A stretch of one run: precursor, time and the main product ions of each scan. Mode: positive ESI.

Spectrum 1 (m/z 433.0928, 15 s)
mz              norm. int. (%)
===============================
80.948          5
104.992         3
138.905         5
140.900         2
147.003         5
177.013         5
196.864         3
198.858         2
200.976         2
203.054         4
256.820         3
259.082         3
267.045         67
268.047         5
305.083         2
365.105         100
366.109         19
367.114         6

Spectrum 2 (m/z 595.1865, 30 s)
mz              norm. int. (%)
===============================
127.039         100
128.040         7
165.052         6
235.063         7
243.084         12
253.071         15
271.085         26
272.091         5
289.090         5
311.073         7

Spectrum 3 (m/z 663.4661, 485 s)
mz              norm. int. (%)
===============================
622.029         11
663.468         100

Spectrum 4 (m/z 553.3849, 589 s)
mz              norm. int. (%)
===============================
550.625         29
551.636         11
553.382         100

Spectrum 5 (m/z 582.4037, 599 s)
mz              norm. int. (%)
===============================
582.402         100

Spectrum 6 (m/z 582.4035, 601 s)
mz              norm. int. (%)
===============================
558.015         3
582.404         100

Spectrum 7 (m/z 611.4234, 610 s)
mz              norm. int. (%)
===============================
203.050         5
611.423         100

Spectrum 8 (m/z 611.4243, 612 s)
mz              norm. int. (%)
===============================
610.378         2
611.424         100

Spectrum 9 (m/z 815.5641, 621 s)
mz              norm. int. (%)
===============================
184.072         8
190.900         9
284.812         7
621.411         6
815.559         100

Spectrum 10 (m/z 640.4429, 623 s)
mz              norm. int. (%)
===============================
284.816         4
640.447         100

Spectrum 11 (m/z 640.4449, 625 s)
mz              norm. int. (%)
===============================
203.053         3
284.815         3
640.446         100

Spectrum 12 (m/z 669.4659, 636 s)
mz              norm. int. (%)
===============================
173.152         4
284.811         3
622.027         4
667.427         3
669.466         100

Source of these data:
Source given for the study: food fermentation metagenome
Instrument: maXis
Preparation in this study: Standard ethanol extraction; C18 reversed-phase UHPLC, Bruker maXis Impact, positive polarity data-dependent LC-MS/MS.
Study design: Untargeted LC-MS/MS metabolomics of a plate of fermented food samples (pickles, yogurt, tempeh, miso, bread, chocolate, salami and others) from the Global FoodOmics project. Samples are ethanol extracts with no designed treatment comparison; foods differ by type.
Method: maXis Impact, C18 RP-UHPLC, positive mode LC-MS/MS
Extract: ethanol
Dose: 10 uL injection
Study: GFOP - Food - Plate4 fermented
